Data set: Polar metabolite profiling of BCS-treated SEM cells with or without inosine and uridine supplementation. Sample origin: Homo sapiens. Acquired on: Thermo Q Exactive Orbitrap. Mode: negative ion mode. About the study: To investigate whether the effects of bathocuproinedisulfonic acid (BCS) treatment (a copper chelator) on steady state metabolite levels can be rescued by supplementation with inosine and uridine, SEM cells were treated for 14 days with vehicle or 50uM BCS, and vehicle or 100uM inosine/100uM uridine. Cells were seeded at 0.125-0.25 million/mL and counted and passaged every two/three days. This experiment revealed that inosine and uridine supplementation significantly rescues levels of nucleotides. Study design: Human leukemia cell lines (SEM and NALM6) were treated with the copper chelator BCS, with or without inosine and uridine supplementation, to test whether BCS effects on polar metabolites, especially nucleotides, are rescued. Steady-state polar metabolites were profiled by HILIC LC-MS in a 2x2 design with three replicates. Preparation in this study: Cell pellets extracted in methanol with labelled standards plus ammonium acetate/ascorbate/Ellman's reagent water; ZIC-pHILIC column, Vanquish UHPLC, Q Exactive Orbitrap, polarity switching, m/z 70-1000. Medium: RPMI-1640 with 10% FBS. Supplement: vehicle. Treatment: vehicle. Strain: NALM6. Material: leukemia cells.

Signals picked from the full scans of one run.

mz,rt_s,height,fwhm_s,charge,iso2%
847.005,124,1.0e8,18,1,24
332.006,124,8.4e6,22,-,-
94.114,124,4.9e6,18,-,-
832.987,124,2.0e6,19,1,30
94.226,124,1.8e6,18,-,-
408.981,125,6.5e6,21,1,16
106.042,126,2.4e6,7,-,-
157.125,127,4.7e6,14,1,-
374.245,127,2.2e6,24,-,-
192.050,130,2.2e6,14,1,-
242.177,131,1.0e7,11,1,-
143.109,132,1.9e6,11,-,-
228.161,134,2.5e6,11,1,-
364.989,135,2.4e6,26,-,-
129.057,140,3.0e6,5,-,-
703.999,142,3.8e6,12,1,17
155.987,143,9.0e6,10,1,30
129.057,143,4.8e6,10,1,-
236.003,143,2.9e6,10,1,4
199.976,145,1.8e6,10,1,39
646.987,153,6.8e6,32,-,-
647.990,156,2.1e6,28,-,-
190.055,156,1.9e6,15,1,-
121.031,162,1.9e6,18,-,-
148.995,163,8.7e6,32,-,-
222.982,163,2.3e6,29,-,-
178.993,164,1.6e7,32,1,-
122.992,168,4.7e6,5,-,-
138.987,168,4.1e6,7,-,-
458.909,169,1.3e7,23,1,-
126.970,169,8.0e6,8,-,-
123.010,172,2.1e6,7,-,-
460.904,173,2.5e6,23,1,-
426.937,174,2.4e8,22,1,13
110.992,174,1.4e7,6,-,-
292.964,174,1.2e7,26,-,-
338.958,174,8.0e6,21,1,13
365.975,176,6.1e6,18,1,13
291.956,176,1.8e6,33,-,-
228.951,177,1.4e7,33,-,-
136.005,177,2.2e6,46,-,-
186.958,179,6.9e6,32,-,-
156.960,179,3.0e6,26,-,-
184.962,180,7.1e7,33,-,-
139.991,180,5.1e6,5,-,-
289.954,180,2.6e6,38,1,-
823.915,181,3.2e6,34,1,21
154.964,183,3.1e7,38,-,-
126.970,183,1.4e7,18,-,-
142.964,183,4.5e6,31,-,-
122.992,184,2.8e7,8,-,-
170.959,184,2.0e6,31,-,-
110.992,185,3.3e7,10,-,-
822.913,186,7.1e6,34,-,-
382.947,186,3.8e6,21,-,-
155.968,186,2.2e6,28,-,-
185.965,187,4.4e6,36,-,-
818.972,187,3.0e6,15,1,-
410.960,187,3.0e6,31,-,-
381.970,187,2.1e6,29,-,-
94.996,188,2.4e6,10,-,-
126.970,191,1.1e7,18,-,-
258.008,192,2.1e6,25,-,-
106.997,194,3.8e6,14,-,-
395.172,194,3.2e6,15,-,-
87.996,194,2.5e6,11,-,-
87.885,195,9.8e6,13,-,-
155.994,195,6.5e6,15,-,-
229.016,195,2.2e6,10,-,-
394.923,197,2.5e6,20,-,-
122.992,200,4.8e7,22,-,-
258.092,200,6.2e6,18,-,-
395.177,200,4.1e6,15,-,-
106.997,200,3.5e6,7,-,-
306.967,200,2.8e6,13,-,-
262.983,200,2.4e6,17,-,-
87.996,201,2.8e6,9,-,-
138.992,201,2.4e6,21,-,-
152.985,202,2.5e6,9,-,-
258.998,202,2.3e6,15,-,-
110.992,203,4.9e7,22,-,-
262.989,203,1.9e6,29,-,-
153.994,204,1.4e7,26,-,-
129.021,204,5.1e6,11,-,-
138.982,204,2.3e6,31,-,-
106.997,206,4.5e6,14,-,-
138.969,206,2.6e6,14,-,-
139.991,207,2.4e7,24,-,-
140.983,207,1.7e7,23,-,-
277.943,207,1.1e7,8,-,-
812.923,207,4.4e6,13,-,-
257.955,207,3.8e6,11,-,-
395.995,207,2.5e6,23,-,-
258.011,207,2.4e6,11,-,-
182.010,207,2.2e6,15,-,-
394.915,208,2.6e6,10,-,-
153.994,210,1.4e7,11,1,-
229.959,210,5.6e6,105,-,-
395.168,210,3.4e6,31,-,-
123.988,210,3.2e6,33,-,-
82.996,210,2.9e6,33,-,-
88.107,210,1.9e6,31,-,-
110.992,211,5.4e7,16,-,-
177.980,212,4.2e6,90,-,-
233.977,212,2.6e6,15,-,-
380.010,212,1.8e6,10,-,-
124.995,214,1.2e7,89,-,-
151.982,214,8.5e6,44,-,-
258.008,214,3.8e6,17,-,-
262.983,214,3.5e6,14,-,-
140.983,215,2.0e7,16,-,-
139.987,215,4.2e6,7,-,-
134.008,215,3.5e6,77,-,-
176.985,215,2.7e6,79,-,-
215.988,216,2.2e6,10,-,-
87.997,217,5.3e6,20,-,-
164.019,217,1.9e6,60,-,-
261.989,217,1.8e6,9,-,-
124.988,218,3.3e6,56,-,-
197.978,218,3.2e6,9,-,-
175.983,218,2.5e6,31,-,-
189.980,218,2.3e6,46,-,-
229.975,218,1.9e6,10,-,-
394.763,219,3.4e6,47,-,-
188.985,219,2.3e6,28,-,-
205.975,220,3.0e6,70,-,-
258.090,222,8.2e6,26,-,-
202.988,222,3.6e6,36,-,-
395.995,222,2.6e6,14,-,-
212.018,222,2.6e6,81,-,-
231.990,223,3.1e7,98,-,-
257.993,223,2.0e7,92,1,-
241.974,223,2.3e6,7,-,-
107.992,224,7.2e6,55,-,-
162.003,224,6.0e6,85,-,-
94.996,224,5.2e6,22,-,-
259.970,224,4.3e6,18,-,-
204.979,225,8.1e6,92,-,-
243.985,225,2.8e6,51,-,-
307.000,225,2.1e6,16,-,-
108.004,225,1.8e6,16,-,-
218.990,226,1.9e6,15,-,-
110.993,227,5.5e7,10,-,-
201.002,227,4.7e6,75,-,-
153.994,229,1.5e7,25,1,-
154.986,229,1.2e7,101,-,-
274.980,229,9.8e6,87,-,-
106.997,229,5.0e6,8,-,-
258.011,229,2.8e6,16,-,-
229.999,229,2.3e6,30,-,-
275.979,230,6.5e7,98,-,-
231.983,230,2.7e7,98,1,11
242.982,230,2.0e7,97,-,-
171.016,230,6.5e6,69,-,-
257.959,230,4.8e6,48,-,-
394.923,230,3.5e6,21,-,-
352.981,230,3.1e6,85,-,-
168.047,230,2.9e6,35,-,-
207.983,230,2.5e6,81,-,-
170.992,230,1.9e6,30,-,-
227.005,231,2.1e7,95,1,-
257.868,231,6.6e6,28,-,-
246.985,231,2.7e6,10,-,-
88.107,231,2.2e6,24,-,-
215.988,231,2.2e6,6,-,-
110.992,233,5.4e7,21,-,-
277.995,233,4.8e6,8,-,-
260.987,234,3.0e7,98,-,-
261.980,234,2.7e7,97,1,-
87.885,234,2.4e7,37,-,-
232.993,234,5.3e6,49,-,-
138.993,234,3.1e6,5,-,-
228.997,234,3.1e6,46,-,-
259.963,234,2.3e6,10,-,-
213.983,235,6.8e6,7,-,-
189.993,235,3.4e6,28,-,-
88.106,235,2.9e6,63,-,-
198.987,235,2.0e6,18,-,-
78.906,235,1.8e6,93,-,-
309.984,237,7.9e6,86,-,-
155.994,238,1.5e7,59,-,-
304.978,238,8.5e6,93,-,-
201.993,238,6.4e6,82,-,-
129.021,238,1.8e6,16,-,-
178.988,238,1.8e6,21,-,-
258.004,239,5.0e6,90,-,-
395.007,239,4.9e6,43,-,-
111.996,239,4.0e6,101,-,-
152.985,239,3.1e6,22,-,-
394.915,239,2.9e6,25,-,-
215.988,239,2.4e6,24,-,-
200.984,239,1.8e6,9,-,-
94.996,240,7.0e6,14,-,-
301.011,240,5.7e6,86,-,-
184.023,240,3.1e6,78,-,-
410.959,240,1.8e6,9,-,-
257.981,241,3.2e9,98,1,10
138.987,241,4.5e8,98,1,5
303.974,241,5.3e7,95,-,-
230.990,241,3.5e7,97,-,-
